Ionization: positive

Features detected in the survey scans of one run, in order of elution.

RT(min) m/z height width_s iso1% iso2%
0.05 230.889 4.0e3 12 - -
0.05 162.003 4.4e3 2 - -
0.08 257.975 7.5e3 5 - -
0.09 255.006 4.6e3 2 - -
0.10 255.010 3.7e3 3 - -
0.11 279.910 4.2e3 13 - -
0.13 126.989 4.2e3 6 - -
0.14 177.947 7.5e3 3 - -
0.14 274.965 3.8e3 3 - -
0.15 218.974 5.1e3 6 - -
0.15 339.070 3.2e3 10 - -
0.16 272.933 6.0e3 7 - -
0.17 241.979 4.1e3 10 - -
0.18 237.074 4.5e3 7 - -
0.18 146.974 3.8e3 13 - -
0.20 279.096 6.9e3 2 - -
0.21 177.951 7.3e3 9 - -
0.21 301.079 3.0e3 3 - -
0.22 272.933 5.7e3 3 - -
0.23 255.010 3.9e3 6 - -
0.24 255.942 1.0e4 2 - -
0.25 218.974 4.8e3 3 - -
0.25 232.927 6.6e3 4 - -
0.26 272.936 5.5e3 5 - -
0.26 230.886 3.8e3 3 - -
0.26 255.945 9.7e3 12 - -
0.27 295.119 1.5e4 2 - -
0.27 265.143 1.2e4 2 17 61
0.27 297.116 9.9e3 2 - -
0.27 301.114 3.5e3 2 - -
0.28 305.147 7.8e3 2 - -
0.28 236.999 4.4e3 3 - -
0.28 322.137 2.9e3 2 - -
0.29 112.111 2.1e4 3 8 -
0.29 146.164 1.6e4 2 - -
0.29 172.954 2.9e3 2 - -
0.30 126.996 8.5e3 2 - -
0.30 274.965 8.3e3 2 - -
0.30 145.007 7.8e3 2 - -
0.30 215.221 6.3e3 2 - -
0.30 341.102 6.0e3 2 - -
0.30 204.046 5.9e3 2 - -
0.30 186.034 5.5e3 2 - -
0.30 275.987 4.2e3 2 - -
0.30 230.889 3.8e3 3 - -
0.30 186.633 3.0e3 2 - -
0.30 177.570 3.0e3 2 - -
0.31 239.966 1.8e4 2 - -
0.31 169.044 1.7e4 1 - -
0.31 198.940 1.6e4 2 - -
0.31 255.942 1.5e4 2 - -
0.31 146.028 1.4e4 2 - -
0.31 224.989 9.9e3 1 - -
0.31 168.023 7.3e3 2 - -
0.31 168.566 7.2e3 2 - -
0.31 323.091 6.8e3 2 - -
0.31 216.950 6.6e3 2 25 -
0.31 300.075 6.1e3 2 - -
0.31 73.530 5.4e3 2 - -
0.31 256.954 5.2e3 2 - -
0.31 302.040 5.1e3 1 - -
0.31 159.558 5.0e3 2 - -
0.31 126.100 4.2e3 2 - -
0.31 163.108 3.7e3 1 - -
0.31 83.013 3.5e3 2 - -
0.31 161.091 3.0e3 1 - -
0.31 109.074 5.4e3 2 - -
0.31 317.051 3.4e3 1 - -
0.32 84.079 2.0e4 1 - -
0.32 185.113 5.4e3 2 - -
0.32 325.162 4.8e3 1 - -
0.32 298.188 3.0e3 2 - -
0.32 404.996 2.1e4 1 - -
0.32 424.898 1.6e4 1 - -
0.32 169.093 1.5e4 1 - -
0.32 443.127 1.1e4 1 - -
0.32 321.034 9.8e3 1 - -
0.32 420.969 7.8e3 2 - -
0.32 492.888 6.7e3 2 - -
0.32 356.906 6.0e3 2 - -
0.32 238.068 2.9e3 2 - -
0.33 200.039 1.9e4 2 - -
0.33 479.005 1.7e4 1 - -
0.33 494.977 1.7e4 1 - -
0.33 531.017 1.6e4 1 - -
0.33 440.871 1.6e4 2 - -
0.33 614.979 1.1e4 1 - -
0.33 456.845 1.0e4 2 - -
0.33 336.845 8.8e3 2 - -
0.33 508.857 8.4e3 2 - -
0.33 698.942 8.1e3 1 - -
0.33 682.970 7.7e3 2 - -
0.33 576.846 6.9e3 1 - -
0.33 209.049 6.6e3 1 - -
0.33 712.823 6.3e3 1 - -
0.33 345.025 5.9e3 1 - -
0.33 628.861 5.9e3 1 - -
0.33 189.158 5.7e3 2 - -
0.33 178.057 5.6e3 2 - -
0.33 360.997 5.5e3 2 - -
0.33 380.902 4.5e3 2 - -
0.33 696.853 4.2e3 1 - -
0.33 630.789 2.1e4 1 - -
0.33 480.840 2.0e4 1 - -
0.33 698.777 2.0e4 1 - -
0.33 342.862 2.0e4 1 - -
0.33 562.801 1.9e4 1 - -
0.33 310.914 1.6e4 1 - -
0.33 124.922 1.5e4 1 - -
0.33 970.731 1.3e4 1 - -
0.33 498.904 1.3e4 2 - -
0.33 578.942 1.3e4 1 - -
0.33 566.893 1.2e4 1 - -
0.33 854.821 1.0e4 1 - -
0.33 616.812 1.0e4 1 - -
0.33 548.826 1.0e4 1 - -
0.33 532.855 9.5e3 1 - -
0.33 90.975 8.7e3 2 - -
0.33 684.801 8.2e3 1 - -
0.33 448.891 7.7e3 1 - -
0.33 574.998 6.9e3 1 - -
0.33 479.850 6.7e3 2 - -
0.33 351.990 6.7e3 1 - -
0.33 355.058 6.1e3 1 - -
0.33 922.809 5.8e3 1 - -
0.33 367.963 4.6e3 1 - -
0.33 507.009 4.5e3 1 - -
0.33 571.927 4.0e3 1 - -
0.33 294.939 3.3e3 1 - -
0.33 336.014 3.2e3 1 - -
0.34 387.009 1.2e4 1 - -
0.34 179.087 6.2e3 2 - -
0.34 197.100 9.1e3 2 - -
0.34 150.011 6.2e3 1 - -
0.34 212.851 4.1e3 1 - -
0.35 180.902 1.6e4 2 - -
0.35 164.928 1.2e4 2 - -
0.35 177.023 7.7e3 1 - -
0.35 391.041 3.2e3 2 - -
0.35 245.955 3.0e3 1 - -
0.35 169.057 1.9e4 1 - -
0.35 110.070 1.7e4 1 - -
0.35 151.046 1.5e4 1 - -
0.35 152.030 1.3e4 1 - -
0.35 353.054 1.2e4 1 - -
0.35 185.958 1.1e4 2 - -
0.35 332.988 9.5e3 3 - -
0.35 304.999 7.4e3 2 - -
0.35 399.145 7.2e3 1 - -
0.35 189.132 6.9e3 1 - -
0.35 162.953 5.8e3 1 - -
0.35 468.919 5.3e3 2 - -
0.35 290.145 5.1e3 1 - -
0.35 155.041 4.9e3 1 - -
0.35 137.069 3.8e3 1 - -
0.35 349.938 3.4e3 2 - -
0.35 400.052 3.1e3 2 - -
0.35 157.107 2.9e3 2 - -
0.36 147.075 1.6e4 1 - -
0.36 159.074 1.4e4 1 - -
0.36 192.022 1.1e4 2 - -
0.36 291.129 9.2e3 2 - -
0.36 326.015 7.8e3 2 - -
0.36 382.077 7.4e3 3 - -
0.36 320.972 5.7e3 2 - -
0.36 304.161 4.0e3 3 - -
0.36 142.946 3.1e3 2 - -
0.36 216.983 3.0e3 2 - -
0.36 241.029 1.7e4 2 - -
0.36 126.020 1.1e4 1 - -
0.36 257.003 9.6e3 3 - -
0.36 195.001 9.3e3 2 - -
0.36 489.117 8.3e3 1 - -
0.36 290.965 7.5e3 2 - -
0.36 102.053 7.1e3 1 - -
0.36 274.989 7.0e3 3 - -
0.36 97.027 6.6e3 2 - -
0.36 221.187 6.1e3 1 - -
0.36 383.080 5.8e3 2 - -
0.36 298.993 5.6e3 2 - -
0.36 268.982 4.6e3 1 - -
0.36 376.965 3.6e3 2 - -
0.37 235.018 6.3e3 3 - -
0.37 334.035 4.9e3 2 - -
0.37 80.972 4.0e3 2 - -
0.37 415.080 3.4e3 3 - -
0.37 114.065 2.1e4 2 - -
0.37 261.100 1.4e4 2 - -
0.37 129.065 6.5e3 2 - -
0.37 112.998 6.5e3 2 - -
0.37 479.048 3.1e3 4 - -
0.38 527.161 2.0e4 3 18 5
0.38 136.047 1.4e4 1 - -
0.38 487.035 1.1e4 2 - -
0.38 471.061 9.8e3 2 - -
0.38 154.057 7.7e3 1 - -
0.38 332.094 7.4e3 2 - -
0.38 543.136 7.0e3 2 - -
0.38 132.903 4.4e3 1 - -
0.38 467.050 4.2e3 2 - -
0.38 509.018 4.0e3 2 - -
0.38 244.078 3.8e3 2 - -
0.38 264.118 3.8e3 2 - -
0.38 115.048 3.6e3 2 - -
0.38 249.986 3.3e3 2 - -
0.38 493.044 3.0e3 1 - -
0.38 298.053 1.1e4 2 - -
0.38 102.089 7.3e3 1 - -
0.38 274.093 6.9e3 2 - -
0.38 369.251 6.1e3 2 - -
0.38 228.978 4.9e3 2 - -
0.38 177.007 2.9e3 4 - -
0.39 705.190 1.3e4 2 25 14
0.39 345.214 8.9e3 2 - -
0.39 867.241 6.4e3 1 - -
0.39 273.004 6.0e3 2 - -
0.39 295.996 4.0e3 1 - -
0.39 329.194 3.5e3 2 - -
0.39 385.169 3.4e3 2 - -
0.39 375.221 3.4e3 2 - -
0.39 371.057 2.9e3 2 - -
0.40 112.048 1.5e4 2 - -
0.40 188.127 1.4e4 1 - -
0.40 346.041 1.3e4 2 16 -
0.40 247.202 1.0e4 2 - -
0.40 176.037 9.9e3 3 - -
0.40 324.057 8.7e3 2 - -
0.40 299.084 8.2e3 2 - -
0.40 348.070 7.6e3 2 - -
0.40 314.082 6.9e3 3 - -
0.40 221.032 5.4e3 2 - -
0.40 362.014 5.3e3 2 - -
0.40 361.184 4.7e3 3 - -
0.40 364.191 4.4e3 2 - -
0.40 309.179 4.4e3 1 - -
0.40 315.057 4.2e3 2 - -
0.40 484.118 4.2e3 2 - -
0.40 166.083 3.8e3 2 - -
0.40 212.090 3.8e3 1 - -
0.40 306.129 3.3e3 1 - -
0.40 88.019 3.2e3 2 - -
0.40 443.187 3.0e3 1 - -
0.40 139.086 3.0e3 1 - -
0.40 414.974 2.9e3 2 - -
0.40 174.147 1.0e4 2 - -
0.40 186.111 7.5e3 3 - -
0.40 279.096 7.2e3 3 - -
0.40 327.069 5.6e3 3 - -
0.40 207.985 3.7e3 10 - -
0.40 515.151 3.4e3 2 - -
0.40 172.131 3.2e3 2 - -
0.41 204.380 2.1e4 2 - -
0.41 146.026 6.9e3 2 - -
0.41 405.212 3.4e3 2 - -
0.41 434.120 3.0e3 3 - -
0.41 131.928 5.3e3 9 - -
0.41 270.955 4.3e3 5 - -
0.42 316.994 1.1e4 8 - -
0.42 172.956 4.9e3 4 - -
0.42 353.039 2.9e3 5 - -
0.43 193.929 7.0e3 9 - -
0.43 115.956 2.9e3 7 - -
0.43 161.978 7.9e3 8 11 25
0.44 130.525 8.5e3 8 - -
0.44 218.151 7.5e3 12 - -
0.44 179.989 3.8e3 10 - -
0.45 195.967 1.6e4 9 - -
0.45 298.045 4.2e3 4 - -
0.45 223.962 4.2e3 8 - -
0.45 139.530 6.7e3 8 - -
0.47 218.980 9.7e3 5 - -
0.47 172.973 5.1e3 2 - -
0.47 232.013 3.2e3 3 - -
0.48 151.035 4.0e3 9 - -
0.48 266.888 3.2e3 6 - -
0.49 266.885 2.9e3 4 - -
0.49 123.038 5.2e3 6 - -
0.49 112.976 3.2e3 7 - -
0.51 118.120 5.4e3 2 - -
0.51 111.008 3.6e3 7 - -
0.51 172.955 3.8e3 2 - -
0.51 236.995 3.7e3 5 - -
0.51 165.045 3.4e3 7 - -
0.52 146.027 6.5e3 4 - -
0.52 160.985 5.0e3 6 - -
0.52 192.031 4.8e3 2 - -
0.52 141.000 2.1e4 1 - -
0.52 273.953 1.4e4 2 - -
0.52 88.020 1.4e4 1 - -
0.52 231.908 1.0e4 1 - -
0.53 159.968 6.7e3 5 - -
0.53 136.058 5.5e3 2 - -
0.53 182.984 3.5e3 5 - -
0.53 202.037 7.1e3 2 - -
0.53 279.092 6.2e3 4 - -
0.54 515.148 1.3e4 2 - -
0.54 434.117 1.2e4 2 36 -
0.54 327.062 8.2e3 2 - -
0.54 196.986 7.1e3 2 - -
0.54 484.119 3.8e3 2 - -
0.54 186.112 1.5e4 2 - -
0.54 324.058 9.6e3 2 - -
0.54 362.008 5.2e3 3 - -
0.54 361.183 4.5e3 2 - -
0.54 348.067 3.6e3 4 - -
0.54 368.991 3.2e3 2 - -
0.55 203.048 2.1e4 2 - -
0.55 174.148 9.8e3 2 - -
0.55 139.017 6.5e3 6 - -
0.55 596.169 5.4e3 2 49 -
0.55 180.542 4.3e3 3 - -
0.55 136.023 1.6e4 2 - -
0.55 261.054 1.5e4 3 - -
0.55 119.017 1.2e4 2 - -
0.55 315.024 9.2e3 2 - -
0.55 173.011 7.1e3 2 - -
0.55 387.046 6.5e3 3 - -
0.55 249.046 4.9e3 8 - -
0.55 260.043 4.5e3 2 - -
0.55 146.995 4.2e3 2 - -
0.55 353.011 4.0e3 2 - -
0.55 211.035 3.7e3 2 - -
0.55 371.067 3.5e3 2 - -
0.55 293.072 3.4e3 2 - -
0.56 252.988 2.0e4 3 - -
0.56 346.995 1.7e4 3 - -
0.56 278.051 9.9e3 1 - -
0.56 424.992 8.5e3 2 - -
0.56 343.019 7.5e3 2 - -
0.56 154.034 6.8e3 2 - -
0.56 393.005 6.7e3 2 - -
0.56 304.956 4.8e3 2 - -
0.56 174.002 4.6e3 2 - -
0.56 212.999 3.7e3 2 - -
0.56 377.025 3.6e3 2 - -
0.56 356.048 3.2e3 2 - -
0.56 133.513 2.9e3 3 - -
0.56 204.380 1.8e4 2 - -
0.56 145.048 1.2e4 3 - -
0.56 158.504 6.3e3 3 - -
0.56 167.511 5.2e3 3 - -
0.56 160.018 5.0e3 2 - -
0.56 432.936 3.5e3 2 - -
0.56 354.939 3.4e3 3 - -
0.57 302.971 8.6e3 3 - -
0.57 270.996 4.2e3 2 - -
0.57 320.977 3.2e3 3 - -
0.58 96.043 4.9e3 3 - -
0.58 317.978 3.0e3 3 - -
0.59 324.048 6.1e3 3 - -
0.59 135.027 3.5e3 2 - -
0.59 346.037 1.6e4 3 - -
0.59 330.070 7.0e3 3 12 -
0.59 258.943 6.6e3 4 - -
0.59 173.523 5.7e3 3 - -
0.59 251.068 3.3e3 3 - -
0.60 205.021 1.6e4 3 - -
0.60 179.048 1.2e4 3 - -
0.60 87.999 3.9e3 3 - -
0.60 482.077 3.6e3 2 - -
0.60 237.989 1.9e4 3 - -
0.60 193.003 1.6e4 4 - -
0.60 272.967 1.3e4 3 - -
0.60 295.065 9.9e3 3 - -
0.60 374.026 8.9e3 2 14 -
0.60 117.518 8.2e3 3 - -
0.60 357.036 8.0e3 2 - -
0.60 222.007 7.4e3 4 - -
0.60 108.513 6.1e3 3 - -
0.60 409.000 5.2e3 2 - -
0.60 311.031 4.9e3 2 - -
0.60 94.039 3.2e3 3 - -
0.60 216.017 3.1e3 2 - -
0.61 239.009 5.9e3 3 - -
0.61 120.019 5.5e3 3 - -
0.61 350.955 3.0e3 3 - -
0.62 176.555 3.0e3 4 - -
0.63 96.960 3.4e3 97 - -
0.64 229.152 9.7e3 3 - -
0.64 218.151 6.4e3 2 16 -
0.65 128.950 1.9e4 315 - -
0.65 218.977 5.2e3 4 - -
0.65 231.907 3.1e3 4 - -
0.66 220.020 3.0e3 3 - -
0.66 150.077 2.9e3 3 - -
0.67 405.207 3.9e3 4 21 -
0.67 282.119 7.8e3 3 16 -
0.68 218.148 5.8e3 2 - -
0.68 125.516 3.2e3 3 - -
0.68 241.979 3.1e3 3 - -
0.68 167.995 3.1e3 4 - -
0.68 158.153 1.6e4 4 - -
0.68 130.048 1.5e4 4 - -
0.68 255.006 6.4e3 6 - -
0.68 273.038 4.8e3 4 - -
0.68 278.024 4.2e3 3 - -
0.68 296.029 3.1e3 3 - -
0.69 136.013 1.6e4 3 - -
0.69 232.010 6.6e3 3 - -
0.69 273.041 4.5e3 3 - -
